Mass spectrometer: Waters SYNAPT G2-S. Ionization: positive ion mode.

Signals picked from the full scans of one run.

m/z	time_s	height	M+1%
198.9394	8	6.1e2	-
194.0530	8	4.2e2	-
158.9267	8	4.1e2	-
552.5051	10	9.0e2	-
121.9699	10	6.7e2	-
962.4140	10	4.8e2	-
613.0566	10	4.3e2	-
549.4866	15	6.3e2	-
381.1766	15	5.7e2	-
158.9704	16	3.9e2	-
138.9641	19	2.1e3	-
115.9640	19	1.3e3	-
137.9643	20	8.5e3	-
226.8724	20	8.4e3	-
307.0962	20	8.4e3	18
441.8011	20	6.7e3	44
225.8655	20	6.2e3	-
399.1219	20	5.3e3	32
180.8678	20	5.1e3	-
398.8428	20	3.8e3	-
245.8654	20	3.7e3	-
383.1275	20	3.5e3	-
108.9616	20	2.9e3	-
427.1167	20	2.9e3	-
267.8988	20	2.7e3	-
109.9693	20	2.7e3	-
96.9377	20	2.7e3	-
482.8279	20	2.6e3	-
112.9671	20	2.4e3	-
221.8943	20	2.3e3	-
255.8683	20	2.3e3	-
426.8363	20	2.1e3	-
295.8945	20	2.0e3	-
125.9641	20	2.0e3	-
137.8860	20	1.7e3	-
511.3272	20	1.6e3	-
254.8678	22	7.5e3	-
230.8900	22	5.8e3	-
177.1120	22	5.7e3	-
638.3935	22	5.6e3	46
246.8620	22	5.5e3	-
696.4360	22	5.4e3	38
98.9617	22	5.3e3	-
395.2060	22	4.8e3	-
332.3309	22	4.3e3	-
722.5042	22	3.5e3	48
473.2623	22	3.1e3	-
122.9643	22	3.1e3	-
93.9745	22	2.9e3	-
441.3181	22	2.9e3	-
272.8785	22	2.8e3	-
784.4897	22	2.7e3	-
593.4397	22	2.7e3	66
100.9569	22	2.6e3	-
615.9557	22	2.5e3	-
814.4982	22	2.5e3	-
458.7867	22	2.4e3	-
489.2894	22	2.4e3	-
304.2845	22	2.4e3	-
721.5060	22	2.2e3	-
186.9001	22	2.1e3	-
436.7745	22	2.1e3	-
440.8136	22	2.1e3	-
502.3724	22	2.1e3	-
790.5506	22	2.0e3	-
164.8731	22	2.0e3	-
556.4534	22	2.0e3	-
506.3153	22	2.0e3	-
301.8603	22	1.9e3	-
291.0998	22	1.9e3	-
622.3661	22	1.9e3	-
445.2644	22	1.8e3	-
460.1927	22	1.8e3	-
876.6229	22	1.7e3	-
406.2475	22	1.6e3	-
172.8619	22	1.6e3	-
149.1326	22	1.5e3	-
630.4411	22	1.5e3	-
414.7614	22	1.5e3	-
182.9615	22	1.3e3	-
191.1179	23	3.9e5	12
338.3414	23	3.0e5	24
273.1207	23	1.7e5	15
251.1387	23	8.6e4	16
228.2683	23	7.2e4	17
256.2998	23	4.8e4	17
453.1666	23	3.7e4	24
708.5603	23	3.5e4	49
437.1927	23	3.0e4	28
664.5343	23	2.9e4	41
209.1284	23	2.8e4	14
105.0449	23	2.7e4	-
321.3147	23	2.6e4	29
796.6122	23	2.5e4	48
269.0990	23	2.4e4	21
288.2894	23	2.1e4	18
415.2108	23	1.9e4	29
205.1334	23	1.8e4	18
284.3308	23	1.8e4	24
244.2631	23	1.7e4	19
360.3231	23	1.7e4	26
616.4608	23	1.7e4	35
570.4200	23	1.7e4	45
572.4347	23	1.6e4	31
840.6390	23	1.5e4	51
614.4458	23	1.5e4	50
660.4868	23	1.5e4	40
526.3937	23	1.4e4	43
620.5080	23	1.4e4	38
704.5129	23	1.3e4	39
313.2734	23	1.3e4	26
520.3318	23	1.3e4	31
415.2528	23	1.3e4	25
608.3868	23	1.2e4	38
528.4091	23	1.2e4	34
564.3580	23	1.1e4	41
476.3053	23	1.1e4	30
371.2269	23	1.1e4	-
123.0555	23	1.0e4	-
658.4720	23	1.0e4	67
459.2789	23	1.0e4	36
381.2969	23	1.0e4	24
503.3052	23	9.6e3	42
119.0856	23	9.3e3	-
86.0965	23	9.2e3	-
316.3205	23	9.2e3	20
884.6650	23	9.0e3	61
432.2793	23	9.0e3	27
133.0861	23	8.7e3	-
748.5395	23	8.5e3	40
287.1362	23	8.4e3	-
106.0291	23	8.2e3	-
484.3832	23	7.8e3	29
272.2946	23	7.5e3	-
265.1547	23	7.3e3	-
289.0943	23	7.1e3	-
427.3560	23	6.9e3	44
547.3305	23	6.8e3	48
702.4985	23	6.8e3	71
652.4093	23	6.8e3	48
349.1827	23	6.6e3	-
487.3234	23	6.6e3	-
393.2090	23	6.4e3	-
327.2007	23	6.4e3	-
482.3679	23	6.3e3	51
233.1283	23	6.2e3	-
481.2610	23	6.2e3	-
531.3495	23	6.1e3	32
682.4204	23	5.8e3	40
437.2350	23	5.8e3	-
525.2870	23	5.5e3	-
311.1664	23	5.4e3	-
591.3549	23	5.3e3	52
173.1073	23	5.3e3	-
372.2423	23	5.3e3	-
97.9690	23	5.2e3	-
135.0555	23	5.2e3	-
295.1939	23	5.1e3	-
792.5659	23	5.1e3	60
443.2964	23	5.0e3	-
261.1305	23	5.0e3	-
516.2421	23	5.0e3	-
250.1776	23	4.9e3	-
928.6914	23	4.8e3	69
569.3126	23	4.8e3	-
339.1975	23	4.8e3	-
594.3683	23	4.7e3	60
576.4822	23	4.6e3	37
746.5234	23	4.6e3	-
575.3760	23	4.5e3	-
352.1931	23	4.5e3	-
438.2660	23	4.4e3	-
635.3814	23	4.4e3	53
217.1045	23	4.3e3	-
726.4460	23	4.3e3	47
223.1442	23	4.2e3	-
380.2241	23	4.2e3	-
489.2085	23	4.2e3	-
177.1022	23	4.2e3	-
89.0599	23	4.1e3	-
69.0700	23	4.1e3	-
839.2870	23	4.0e3	-
770.4720	23	3.9e3	-
443.2667	23	3.9e3	-
740.4618	23	3.8e3	-
388.2532	23	3.8e3	-
505.1823	23	3.7e3	-
240.8876	23	3.7e3	-
266.1722	23	3.6e3	-
747.5280	23	3.6e3	-
550.3423	23	3.5e3	-
353.2660	23	3.4e3	-
509.3672	23	3.3e3	-
221.1379	23	3.3e3	-
590.4247	23	3.3e3	-
312.3253	23	3.2e3	-
823.3131	23	3.2e3	-
634.4502	23	3.2e3	-
78.0341	23	3.2e3	-
325.2732	23	3.2e3	-
324.2430	23	3.1e3	-
465.3405	23	3.1e3	-
423.3306	23	3.1e3	-
577.3414	23	3.0e3	-
139.9881	23	3.0e3	-
621.3674	23	3.0e3	-
467.3563	23	2.9e3	-
517.2453	23	2.9e3	-
399.2704	23	2.9e3	-
678.4756	23	2.9e3	-
443.3512	23	2.9e3	-
533.3150	23	2.8e3	-
846.6068	23	2.8e3	-
283.1748	23	2.8e3	-
599.4337	23	2.8e3	55
665.3942	23	2.7e3	-
511.3825	23	2.7e3	-
440.3572	23	2.7e3	-
621.4159	23	2.7e3	-
440.2102	23	2.7e3	-
709.4198	23	2.7e3	58
268.2638	23	2.6e3	-
198.1854	23	2.5e3	-
577.3901	23	2.5e3	-
972.7159	23	2.5e3	-
657.3648	23	2.5e3	-
555.2973	23	2.5e3	-
409.1818	23	2.5e3	-
413.3760	23	2.5e3	-
578.3402	23	2.5e3	-
240.2319	23	2.5e3	-
546.3984	23	2.5e3	-
409.3450	23	2.4e3	-
490.2836	23	2.4e3	-
413.2342	23	2.4e3	-
643.4595	23	2.3e3	-
920.6502	23	2.3e3	-
497.2342	23	2.3e3	-
124.0392	23	2.3e3	-
659.9814	23	2.2e3	-
335.0906	23	2.2e3	-
766.5304	23	2.2e3	-
254.2478	23	2.2e3	-
163.1481	23	2.2e3	-
804.4855	23	2.1e3	-
335.1675	23	2.1e3	-
848.5137	23	2.0e3	-
226.1803	23	2.0e3	-
675.2606	23	2.0e3	-
534.3134	23	2.0e3	-
645.4620	23	2.0e3	-
365.1570	23	2.0e3	-
421.2525	23	1.9e3	-
880.6192	23	1.9e3	-
175.1483	23	1.9e3	-
435.1973	23	1.9e3	-
549.4138	23	1.9e3	-
828.5130	23	1.8e3	-
131.9298	23	1.8e3	-
384.2343	23	1.8e3	-
593.3625	23	1.8e3	-
541.2614	23	1.8e3	-
358.2275	23	1.8e3	-
471.3386	23	1.8e3	-
892.5379	23	1.7e3	-
180.1747	23	1.7e3	-
247.2418	23	1.7e3	-
480.7999	23	1.7e3	-
397.3451	23	1.5e3	-
752.5862	24	3.3e4	46
341.3046	24	3.2e4	26
227.2004	24	3.2e4	18
309.2784	24	1.8e4	23
625.4636	24	1.6e4	44
310.3099	24	1.2e4	23
581.4373	24	1.1e4	40
303.3042	24	8.7e3	28
188.6478	24	7.6e3	29
299.2940	24	6.5e3	-
445.3667	24	6.5e3	38
305.1564	24	6.3e3	-
757.5417	24	6.0e3	-
271.2627	24	5.4e3	-
323.2251	24	5.2e3	-
758.5552	24	5.2e3	-
411.3612	24	5.2e3	-
213.0999	24	5.1e3	-
637.3042	24	4.6e3	40
422.2933	24	4.6e3	-
647.4105	24	4.5e3	-
801.5680	24	4.1e3	65
429.3717	24	4.1e3	-
311.2938	24	4.0e3	-
336.3256	24	3.9e3	-
729.4897	24	3.9e3	-
553.3922	24	3.8e3	-
641.4398	24	3.7e3	53
746.5262	24	3.6e3	-
619.4010	24	3.5e3	-
637.4667	24	3.4e3	66
685.4667	24	3.4e3	57
613.3385	24	3.0e3	-
555.4083	24	3.0e3	-
643.3502	24	2.9e3	-
773.5157	24	2.9e3	-
836.5935	24	2.8e3	66
282.2787	24	2.8e3	-
285.0938	24	2.8e3	-
599.3247	24	2.8e3	-
351.2013	24	2.7e3	-
379.7028	24	2.7e3	-
709.4688	24	2.7e3	-
687.3759	24	2.4e3	-
585.2879	24	2.4e3	-
533.3639	24	2.4e3	-
817.5437	24	2.3e3	-
362.3027	24	2.3e3	-
511.2715	24	2.3e3	-
845.5942	24	2.3e3	-
95.0858	24	2.2e3	-
371.7163	24	2.1e3	-
395.3657	24	2.1e3	-
681.4930	24	2.0e3	90
666.3917	24	2.0e3	-
431.3506	24	2.0e3	-
379.3038	24	1.9e3	-
707.4514	24	1.9e3	-
489.3365	24	1.9e3	-
332.1918	24	1.8e3	-
173.1321	24	1.7e3	-
858.5261	24	1.7e3	-
121.1012	24	1.7e3	-
83.0858	24	1.7e3	-
555.3532	24	1.7e3	-
577.3671	24	1.5e3	-
283.0778	24	1.5e3	-
368.4246	24	1.5e3	-
667.4768	24	1.5e3	-
131.0853	24	1.3e3	-
701.4075	25	2.0e4	46
685.4343	25	1.6e4	48
669.4899	25	1.3e4	59
713.5164	25	9.8e3	67
460.2744	25	5.3e3	-
551.3279	25	3.6e3	-
366.3723	25	3.4e3	-
540.4597	25	1.9e3	-
543.3858	25	1.9e3	-
340.2062	25	1.9e3	-
135.1169	25	1.6e3	-
109.1013	25	1.6e3	-
369.3360	25	1.5e3	-
423.3610	25	1.4e3	-
663.4521	26	4.6e4	47
607.3894	26	1.0e4	-
537.4112	26	4.1e3	42
597.4141	26	3.5e3	60
265.2522	26	2.6e3	-
503.1475	26	1.5e3	-
392.1568	27	1.9e3	-
637.4803	28	2.5e3	-
653.4564	29	2.0e3	-
615.4994	29	1.7e3	-
431.2380	31	9.1e2	-
638.4858	32	7.8e2	-
616.5050	33	9.7e2	-
457.2919	33	7.0e2	-
203.1058	33	7.0e2	-
93.9749	33	5.5e2	-
241.9522	33	4.9e2	-
399.1224	34	5.8e2	-
192.0557	35	5.6e2	-
654.4583	36	8.5e2	-
91.0544	36	6.0e2	-
551.6308	36	5.8e2	-
249.1839	36	4.6e2	-
302.0795	36	4.2e2	-
186.9222	37	7.2e2	-
229.8926	37	6.6e2	-
524.4743	37	6.3e2	-
158.0403	37	6.0e2	-
123.0667	37	5.4e2	-
706.5851	38	7.7e2	-
215.1260	38	5.3e2	-
81.0702	40	5.5e2	-
217.1210	40	5.0e2	-
785.2765	40	4.7e2	-
431.2430	41	8.9e2	-
250.1183	41	8.9e2	-
157.0455	41	4.8e2	-
173.1324	41	4.4e2	-
607.5614	42	7.3e2	-
270.2794	42	5.4e2	-
293.9663	42	4.6e2	-
83.0857	42	4.4e2	-
226.8732	43	6.8e2	-
95.0858	43	6.6e2	-
254.0408	43	6.0e2	-
458.7862	43	5.5e2	-
149.0949	43	4.9e2	-
